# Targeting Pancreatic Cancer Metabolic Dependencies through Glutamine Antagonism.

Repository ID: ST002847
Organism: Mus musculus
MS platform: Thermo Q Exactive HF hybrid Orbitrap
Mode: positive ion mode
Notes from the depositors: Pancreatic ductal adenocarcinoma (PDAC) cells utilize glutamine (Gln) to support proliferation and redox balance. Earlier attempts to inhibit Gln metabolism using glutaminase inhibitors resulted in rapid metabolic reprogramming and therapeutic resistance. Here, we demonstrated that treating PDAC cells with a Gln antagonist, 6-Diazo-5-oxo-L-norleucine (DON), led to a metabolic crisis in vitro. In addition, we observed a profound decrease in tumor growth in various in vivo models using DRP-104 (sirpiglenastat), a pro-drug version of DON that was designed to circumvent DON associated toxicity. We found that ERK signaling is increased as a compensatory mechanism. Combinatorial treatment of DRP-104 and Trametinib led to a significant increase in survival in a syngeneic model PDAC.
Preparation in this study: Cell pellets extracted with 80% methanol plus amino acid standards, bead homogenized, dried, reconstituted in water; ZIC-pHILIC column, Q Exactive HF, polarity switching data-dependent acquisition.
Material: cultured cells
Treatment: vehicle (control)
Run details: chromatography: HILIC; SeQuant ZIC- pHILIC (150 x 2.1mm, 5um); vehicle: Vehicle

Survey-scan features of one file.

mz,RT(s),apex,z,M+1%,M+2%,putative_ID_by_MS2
169.0583,685,7.0e5,1,4,-,
110.0273,685,4.1e5,-,-,-,
149.0232,686,8.3e5,1,5,-,
85.0483,690,4.4e5,-,-,-,
147.0763,692,5.3e7,1,6,-,
130.0499,692,5.3e7,1,6,-,
330.0723,692,6.1e6,1,7,2,
213.0980,692,3.7e6,-,-,-,
101.0713,692,9.8e5,-,-,-,
171.0763,692,7.7e5,1,5,-,
519.1772,692,7.5e5,1,17,8,
346.0459,692,5.2e5,1,10,7,
309.0890,692,2.8e5,-,-,-,
233.0586,692,2.6e5,-,-,-,
148.0734,692,2.4e5,-,-,-,
308.0905,693,4.0e7,1,11,3,
179.0483,693,7.1e5,1,5,4,
126.0220,698,3.5e6,1,1,3,
90.0555,702,4.8e6,1,2,-,
133.0607,706,1.6e6,1,2,-,
155.0426,706,6.4e5,-,-,-,
104.0709,708,2.4e6,1,3,-,
86.0606,708,5.8e5,-,-,-,
213.0980,709,4.8e6,-,-,-,
87.0446,709,6.3e5,-,-,-,
568.1827,709,2.5e5,1,20,-,
136.0636,710,2.7e6,-,-,-,
214.0905,710,2.6e6,-,-,-,
250.0504,710,6.1e5,-,-,-,
107.0656,710,3.8e5,-,-,-,
192.0241,710,3.1e5,-,-,-,
170.0424,710,2.4e5,-,-,-,
148.0603,712,5.6e7,1,6,1,
84.0450,712,1.1e7,1,4,-,
154.0741,712,8.9e6,-,-,-,
102.0553,712,3.4e6,1,3,-,
89.0554,712,2.0e6,-,-,-,
149.0575,712,3.2e5,-,-,-,
184.1172,713,2.8e5,-,-,-,
184.0271,714,3.1e5,-,-,-,
329.1920,716,5.0e5,-,-,-,
206.0551,718,4.2e6,1,3,-,
184.0288,720,5.8e5,1,9,-,
121.9822,720,2.4e5,-,-,-,
389.1201,721,3.8e5,1,12,-,
183.9827,721,2.4e5,-,-,-,
417.1413,721,2.3e5,-,-,-,
284.0318,722,2.7e5,-,-,-,
183.4833,722,2.6e5,-,-,-,
367.1387,724,8.5e6,1,7,-,C10H29N2O8P2+
395.1601,724,2.6e6,1,9,3,
76.0400,724,1.3e6,-,-,-,
86.0970,724,1.2e6,1,4,-,
427.1047,724,8.1e5,1,8,-,
184.0274,724,6.8e5,1,7,-,
222.0289,724,4.3e5,-,-,-,
104.1073,724,2.7e5,-,-,-,
184.1162,724,2.3e5,1,18,-,
118.0613,725,7.0e6,1,2,-,
185.0705,725,5.7e5,-,-,-,
79.0437,725,3.1e5,-,-,-,
121.9804,725,3.0e5,-,-,-,
263.0538,725,2.7e5,-,-,-,
184.0732,727,2.5e8,1,6,1,C5H15NO4P+
124.9999,727,1.7e6,-,-,-,
134.0448,728,2.2e6,-,-,-,
139.0552,728,1.3e6,-,-,-,
262.0503,729,9.6e6,-,-,-,
184.1182,729,7.8e5,1,7,-,
88.0399,729,6.4e5,-,-,-,
216.0629,729,5.4e5,-,-,-,
560.0775,731,1.2e6,1,16,-,C15H24N5O14P2+
92.0469,731,3.9e5,-,-,-,
184.0292,732,5.4e5,-,-,-,
106.0502,733,3.0e6,1,2,-,
110.0572,735,1.8e6,-,-,-,
309.1284,735,2.9e5,1,17,-,
184.0277,737,6.3e5,-,-,-,
159.0765,739,3.3e5,-,-,-,
176.1029,740,3.8e5,-,-,-,
271.1029,741,2.5e5,-,-,-,
399.1436,742,1.6e6,1,11,4,
246.1556,744,2.8e5,-,-,-,
245.1129,750,2.4e6,1,8,-,
138.0549,750,2.8e5,-,-,-,
184.0291,750,2.3e5,-,-,-,
212.0437,752,1.8e6,1,3,-,
204.0866,754,4.8e5,1,6,-,
260.0525,754,4.0e5,1,7,-,
608.0868,754,3.9e5,1,20,-,
428.0352,756,3.2e5,-,-,-,
324.0581,756,2.5e5,1,13,-,
150.0340,758,1.9e6,-,-,-,
196.0394,760,5.3e6,1,3,3,
192.0323,760,3.7e6,1,4,3,
146.0269,760,1.6e6,1,3,3,
112.0508,760,6.1e5,-,-,-,
98.9846,762,1.8e6,-,-,-,
192.9872,764,5.2e5,-,-,-,
276.1184,764,3.2e5,1,10,-,
171.0053,764,2.5e5,-,-,-,
214.9687,766,3.0e5,-,-,-,
231.0974,769,1.2e6,1,6,-,
213.0981,771,2.8e6,-,-,-,
156.0767,773,5.2e5,1,4,-,
330.0722,774,3.5e5,-,-,-,
262.1505,775,4.8e5,-,-,-,
234.0768,779,4.2e6,1,5,2,
250.0507,779,9.8e5,1,3,3,
253.0080,779,4.6e5,1,4,-,
106.0866,779,4.0e5,-,-,-,
213.0980,785,2.9e6,-,-,-,
97.0288,786,2.6e5,-,-,-,
335.0732,791,1.2e7,1,9,1,C9H20O11P+
308.0906,791,4.6e6,-,-,-,
357.0550,791,3.4e6,1,6,2,
691.1198,791,2.7e5,1,20,-,
373.0286,791,2.6e5,1,8,-,
213.0980,793,3.4e6,-,-,-,
379.0363,793,2.5e5,1,7,-,
146.9802,798,2.9e6,-,-,-,
283.0183,798,3.8e5,-,-,-,
109.0287,799,4.3e5,1,3,-,
243.0261,811,3.3e5,1,5,-,
203.0525,812,6.3e5,1,4,-,
176.9615,812,2.3e5,-,-,-,
213.0979,814,3.4e6,-,-,-,
405.0086,826,9.5e5,1,7,2,C9H15N2O12P2+
213.0979,848,2.7e6,-,-,-,
233.9146,848,3.7e5,-,-,-,
127.0391,851,6.7e5,1,4,-,
98.9846,851,4.6e5,-,-,-,
225.0156,852,4.1e5,-,-,-,
283.0185,853,9.9e5,-,-,-,
277.1026,855,1.1e6,1,6,-,
242.6416,857,4.0e5,2,17,-,
235.9127,857,3.0e5,-,-,-,
142.9480,872,3.9e5,-,-,-,
213.0980,880,2.5e6,-,-,-,
104.1261,885,3.6e5,-,-,-,
104.0882,887,4.6e5,-,-,-,
104.0886,890,4.5e5,-,-,-,
250.0501,890,2.4e5,1,9,-,
613.1579,891,3.5e6,1,19,5,
213.0980,891,3.0e6,-,-,-,
307.0824,891,2.6e6,-,-,-,
635.1390,891,4.5e5,1,27,9,
307.5839,891,3.9e5,-,-,-,
104.1073,894,1.4e8,1,7,-,
234.0767,894,1.9e6,1,4,3,
105.1043,894,4.6e5,1,5,-,
104.0889,896,4.7e5,1,9,-,
104.0879,899,5.6e5,-,-,-,
375.2226,907,2.3e5,1,13,-,
188.1153,909,9.6e5,2,13,-,
213.0979,922,2.8e6,-,-,-,
176.9614,926,4.1e5,-,-,-,
142.9385,931,4.7e5,-,-,-,
142.9480,963,4.1e5,-,-,-,
215.0157,969,2.6e5,1,6,-,
213.0980,970,1.8e6,-,-,-,
203.1501,977,2.0e6,1,6,-,
213.0980,977,1.8e6,-,-,-,
114.0916,979,4.8e5,-,-,-,
104.0710,983,2.8e5,-,-,-,
213.0980,1005,1.9e6,-,-,-,
213.0980,1013,1.8e6,-,-,-,
189.1597,1025,3.0e5,1,6,-,
213.0980,1032,1.7e6,-,-,-,
86.0970,1060,2.1e7,1,0,-,
87.1002,1060,1.4e6,1,2,-,
133.0971,1069,1.2e6,1,3,-,
116.0708,1071,1.3e6,1,3,-,
115.0868,1072,2.8e5,-,-,-,
246.1809,1092,9.2e5,1,7,-,
164.9300,1093,2.9e5,-,-,-,
213.0980,1102,1.6e6,-,-,-,
123.0554,1103,2.9e5,-,-,-,
213.0980,1122,1.6e6,-,-,-,
250.0506,1122,1.3e6,-,-,-,
234.0768,1130,4.2e6,-,-,-,C7H17NNaO4S+
235.0800,1135,2.5e5,1,8,-,
213.0980,1157,2.0e6,-,-,-,
147.1126,1158,5.0e6,1,6,-,
84.0814,1158,1.2e6,1,5,-,
130.0862,1159,3.3e6,1,4,-,
90.0951,1159,1.5e6,-,-,-,
155.1268,1161,5.3e6,-,-,-,
137.1033,1161,3.2e6,-,-,-,
169.0946,1161,3.5e5,-,-,-,
366.2137,1161,3.3e5,-,-,-,
358.1995,1161,3.1e5,1,12,5,
177.1088,1162,3.5e5,-,-,-,
213.0979,1170,1.8e6,-,-,-,
213.0979,1186,1.6e6,-,-,-,
213.0979,1193,1.6e6,-,-,-,
213.0979,1201,1.8e6,-,-,-,
175.1188,1215,2.4e7,1,7,-,
167.1035,1217,2.8e5,-,-,-,
184.1301,1218,4.9e5,-,-,-,
185.1270,1220,3.6e7,1,0,-,
184.1239,1220,1.6e6,-,-,-,
176.1160,1220,2.6e5,-,-,-,
207.1090,1220,2.3e5,-,-,-,
213.0980,1222,1.9e6,-,-,-,
396.2136,1222,3.1e5,-,-,-,
138.1052,1222,2.5e5,-,-,-,
213.0980,1253,1.6e6,-,-,-,
213.0979,1266,1.6e6,-,-,-,
213.0980,1271,1.5e6,-,-,-,
213.0980,1294,1.6e6,-,-,-,
213.0980,1305,1.6e6,-,-,-,
213.0980,1328,1.7e6,-,-,-,
213.0980,1338,1.7e6,-,-,-,
250.0506,1367,1.3e6,-,-,-,
213.0980,1370,1.7e6,-,-,-,
213.0980,1410,1.7e6,-,-,-,
235.0800,1410,2.3e5,-,-,-,
157.1698,1412,4.3e5,1,6,-,
166.9748,1480,1.3e6,-,-,-,
234.0768,1482,4.4e6,-,-,-,
128.9804,1482,6.1e5,-,-,-,
212.0325,1483,3.1e6,-,-,-,
296.0507,1483,3.1e5,1,8,-,
128.9798,1485,8.1e5,-,-,-,
78.0517,1485,3.1e5,-,-,-,
256.0583,1485,2.9e5,-,-,-,
78.0634,1485,2.3e5,-,-,-,
128.9262,1487,5.4e5,-,-,-,
121.9525,1487,2.6e5,-,-,-,
78.0527,1487,2.5e5,-,-,-,
252.0246,1489,4.6e5,-,-,-,
121.9983,1489,2.6e5,-,-,-,
78.0641,1489,2.3e5,-,-,-,
234.9174,1491,5.8e7,1,2,1,
274.9097,1491,5.4e7,1,2,-,
340.8814,1491,2.8e7,-,-,-,
168.9458,1491,2.1e7,1,1,1,
380.8737,1491,1.9e7,-,-,-,
446.8452,1491,1.2e7,1,3,2,
208.9382,1491,6.3e6,1,1,1,
486.8376,1491,6.2e6,1,3,-,
318.8994,1491,5.8e6,1,2,1,
314.9020,1491,5.0e6,1,2,-,
552.8089,1491,4.1e6,-,-,-,
402.8814,1491,4.1e6,1,4,2,
420.8656,1491,1.9e6,1,3,2,
296.9174,1491,1.8e6,1,4,2,
508.8450,1491,1.8e6,1,7,2,
592.8012,1491,1.7e6,-,-,-,
486.8627,1491,1.7e6,1,6,3,
354.8942,1491,1.6e6,1,3,-,
592.8267,1491,1.4e6,1,7,3,
530.8269,1491,1.3e6,1,7,-,
252.9278,1491,1.3e6,-,-,-,
570.8450,1491,1.3e6,1,7,-,
464.8812,1491,1.0e6,1,6,-,
614.8086,1491,9.3e5,1,6,-,
636.7906,1491,8.8e5,1,7,-,
654.8272,1491,8.0e5,1,12,-,
548.8631,1491,6.9e5,1,9,-,
764.7365,1491,6.9e5,1,10,-,
358.8914,1491,6.5e5,-,-,-,
632.8451,1491,5.9e5,-,-,-,
698.7909,1491,4.8e5,1,14,-,
526.8812,1491,4.0e5,-,-,-,
605.7899,1491,3.9e5,-,-,-,
121.9743,1491,3.9e5,-,-,-,
720.7724,1491,3.8e5,1,8,-,
822.7915,1491,3.3e5,1,16,-,
800.8097,1491,2.9e5,1,12,-,
382.8776,1491,2.9e5,-,-,-,
128.9008,1491,2.8e5,-,-,-,
413.8589,1491,2.7e5,-,-,-,
782.7733,1491,2.6e5,-,-,-,
625.7856,1491,2.6e5,-,-,-,
78.0737,1491,2.6e5,-,-,-,
526.8296,1491,2.6e5,-,-,-,
129.0066,1491,2.6e5,-,-,-,
826.7364,1491,2.4e5,-,-,-,
742.7540,1491,2.3e5,-,-,-,
884.7921,1491,2.3e5,-,-,-,
128.9535,1493,2.5e8,1,1,1,
658.7725,1493,1.5e6,1,10,5,
676.8090,1493,7.3e5,1,10,-,
716.8274,1493,4.4e5,1,13,-,
121.9756,1493,4.2e5,-,-,-,
738.8088,1493,3.7e5,1,16,-,
78.0759,1493,2.8e5,-,-,-,
760.7903,1493,2.8e5,-,-,-,
804.7552,1493,2.6e5,-,-,-,
128.9271,1495,1.0e6,-,-,-,
698.7649,1495,6.8e5,1,9,-,
466.8407,1495,3.7e5,-,-,-,
499.8261,1495,3.5e5,-,-,-,
435.8541,1495,3.3e5,-,-,-,
550.8362,1495,2.6e5,-,-,-,
424.8631,1496,3.9e6,-,-,-,
128.9797,1496,9.2e5,-,-,-,
341.8844,1496,7.2e5,-,-,-,
276.9138,1496,5.5e5,-,-,-,
381.8766,1496,4.4e5,-,-,-,
541.8180,1496,3.8e5,-,-,-,
212.9355,1496,3.4e5,-,-,-,
906.7736,1496,3.0e5,-,-,-,
553.8120,1496,2.8e5,-,-,-,
581.8359,1496,2.4e5,-,-,-,
128.8998,1496,2.4e5,-,-,-,
342.8853,1498,3.5e5,-,-,-,
121.9529,1498,2.9e5,-,-,-,
78.0757,1498,2.6e5,-,-,-,
128.9805,1499,1.0e6,-,-,-,
128.9278,1501,6.7e5,-,-,-,
121.9731,1502,3.2e5,-,-,-,
128.9797,1504,6.9e5,-,-,-,
128.9278,1510,3.4e5,-,-,-,
213.0981,1533,1.2e6,-,-,-,
250.8913,1545,2.5e5,-,-,-,
144.9276,1549,1.7e6,1,1,5,
213.0981,1549,1.4e6,-,-,-,
160.9013,1556,2.1e6,1,1,-,
94.9301,1566,1.3e6,-,-,-,
198.9227,1566,3.3e5,1,2,8,
176.8752,1567,2.7e6,1,1,21,
243.9805,1567,7.1e5,1,3,-,
250.0508,1568,5.0e6,1,6,7,
298.8130,1568,2.4e5,-,-,-,
213.0980,1574,1.3e6,-,-,-,
162.8995,1578,2.5e5,-,-,-,
144.9276,1592,1.5e6,1,1,4,
213.0981,1615,1.7e6,-,-,-,
213.0980,1624,1.7e6,-,-,-,
213.0980,1639,1.7e6,-,-,-,
213.0980,1705,1.9e6,-,-,-,
213.0979,1742,2.0e6,-,-,-,
213.0979,1765,2.1e6,-,-,-,
